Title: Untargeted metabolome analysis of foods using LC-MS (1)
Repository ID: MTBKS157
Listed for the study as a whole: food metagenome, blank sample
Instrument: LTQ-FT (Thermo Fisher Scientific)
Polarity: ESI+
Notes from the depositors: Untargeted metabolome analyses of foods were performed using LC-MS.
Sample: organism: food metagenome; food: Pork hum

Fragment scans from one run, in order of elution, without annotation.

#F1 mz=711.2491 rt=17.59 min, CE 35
dominant, over 50%: 367.187, 368.206. minor, 5 to 20%: 350.221. trace, up to 5%: 629.775, 613.671.

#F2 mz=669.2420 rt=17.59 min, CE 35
dominant, over 50%: 529.369, 420.198, 324.994, 430.500, 587.566, 324.093. major, 20 to 50%: 538.335, 507.094, 518.012, 571.244, 519.438, 650.248, 609.407, 578.950, 548.786, 586.175, 330.205, 631.121. minor, 5 to 20%: 489.203, 583.812, 651.017, 551.293, 633.221, 574.524, 487.325, 486.294, 367.054.

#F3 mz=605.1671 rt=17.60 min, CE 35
dominant, over 50%: 261.006, 586.853. major, 20 to 50%: 344.944, 506.832, 543.907. minor, 5 to 20%: 542.064, 489.431, 213.989, 587.686.

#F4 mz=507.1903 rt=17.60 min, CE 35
dominant, over 50%: 367.346, 461.903, 182.820, 444.429, 498.851, 368.219. major, 20 to 50%: 472.292, 410.149, 347.374, 371.353, 344.752. minor, 5 to 20%: 360.997, 345.830, 413.666.

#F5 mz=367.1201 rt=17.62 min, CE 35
dominant, over 50%: 205.008.

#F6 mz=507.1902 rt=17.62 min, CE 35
dominant, over 50%: 367.253. major, 20 to 50%: 182.994, 344.952. minor, 5 to 20%: 389.246, 324.899, 147.122.

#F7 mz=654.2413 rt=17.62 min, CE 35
dominant, over 50%: 506.765, 329.953. major, 20 to 50%: 344.894, 613.103, 556.178, 582.273. minor, 5 to 20%: 636.377, 525.292, 266.027, 501.297, 538.241. trace, up to 5%: 236.275.

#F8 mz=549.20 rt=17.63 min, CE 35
dominant, over 50%: 372.162.

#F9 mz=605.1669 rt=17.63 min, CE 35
dominant, over 50%: 506.860, 567.327, 587.006, 260.865. major, 20 to 50%: 588.524, 242.931, 183.100. minor, 5 to 20%: 490.420, 529.461, 442.840, 498.467, 206.813, 425.239, 568.958, 547.748, 387.047, 572.810, 345.112, 545.305, 304.058, 540.839, 472.261, 500.402. trace, up to 5%: 533.179.

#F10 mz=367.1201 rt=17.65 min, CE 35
dominant, over 50%: 205.021.

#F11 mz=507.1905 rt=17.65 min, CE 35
dominant, over 50%: 367.172, 183.019, 344.908. major, 20 to 50%: 389.196. minor, 5 to 20%: 325.118. trace, up to 5%: 488.848, 409.208.

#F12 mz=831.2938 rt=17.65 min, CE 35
dominant, over 50%: 487.081, 813.030. major, 20 to 50%: 794.876.

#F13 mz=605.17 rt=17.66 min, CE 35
dominant, over 50%: 506.921. major, 20 to 50%: 586.995, 260.930. minor, 5 to 20%: 517.387, 515.519, 443.214, 258.073, 489.049, 568.750, 529.394, 345.011, 550.286, 281.207. trace, up to 5%: 206.965.

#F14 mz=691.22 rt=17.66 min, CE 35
dominant, over 50%: 529.329. major, 20 to 50%: 509.303, 367.306. minor, 5 to 20%: 530.354, 347.287.

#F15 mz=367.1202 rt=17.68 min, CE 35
dominant, over 50%: 205.109.

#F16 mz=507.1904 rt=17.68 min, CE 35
dominant, over 50%: 367.214. major, 20 to 50%: 182.983, 344.886, 389.272. minor, 5 to 20%: 486.940, 497.750. trace, up to 5%: 386.792, 489.252.

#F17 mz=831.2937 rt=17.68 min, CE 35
dominant, over 50%: 367.299, 487.188. major, 20 to 50%: 813.124. minor, 5 to 20%: 649.036, 775.466.

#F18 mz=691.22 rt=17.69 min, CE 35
dominant, over 50%: 529.217. major, 20 to 50%: 509.291, 367.331. minor, 5 to 20%: 347.154, 530.277, 510.237. trace, up to 5%: 346.352.

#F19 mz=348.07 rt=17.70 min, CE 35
dominant, over 50%: 342.070. major, 20 to 50%: 336.135, 135.976, 329.964. minor, 5 to 20%: 324.090, 326.659, 318.386. trace, up to 5%: 320.682, 330.776.

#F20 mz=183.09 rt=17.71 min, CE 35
dominant, over 50%: 164.878. major, 20 to 50%: 146.912. minor, 5 to 20%: 128.959, 141.851.

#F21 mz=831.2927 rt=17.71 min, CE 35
dominant, over 50%: 486.949. major, 20 to 50%: 631.491, 532.395. minor, 5 to 20%: 729.164, 702.782. trace, up to 5%: 367.278.

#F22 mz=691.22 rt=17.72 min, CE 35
dominant, over 50%: 529.284. major, 20 to 50%: 509.339, 367.216, 530.279. minor, 5 to 20%: 347.157. trace, up to 5%: 510.195.

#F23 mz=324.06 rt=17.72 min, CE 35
dominant, over 50%: 268.228. minor, 5 to 20%: 112.001.

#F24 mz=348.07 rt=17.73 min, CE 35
dominant, over 50%: 341.906, 136.004. major, 20 to 50%: 330.121, 335.938. minor, 5 to 20%: 336.679, 323.990, 118.912, 331.104. trace, up to 5%: 318.207.

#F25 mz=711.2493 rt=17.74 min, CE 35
dominant, over 50%: 367.246.

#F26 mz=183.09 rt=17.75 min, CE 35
dominant, over 50%: 164.925. major, 20 to 50%: 146.840. minor, 5 to 20%: 128.918. trace, up to 5%: 141.912.

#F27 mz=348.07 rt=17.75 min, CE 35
dominant, over 50%: 341.940, 135.995, 336.109. minor, 5 to 20%: 330.079, 324.241.

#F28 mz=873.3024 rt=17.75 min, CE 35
dominant, over 50%: 844.164, 851.319. major, 20 to 50%: 700.976, 569.296, 692.756. minor, 5 to 20%: 642.196, 733.946.

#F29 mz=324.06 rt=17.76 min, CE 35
dominant, over 50%: 268.189. minor, 5 to 20%: 111.933.

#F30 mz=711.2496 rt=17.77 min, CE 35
dominant, over 50%: 367.233. minor, 5 to 20%: 702.298.
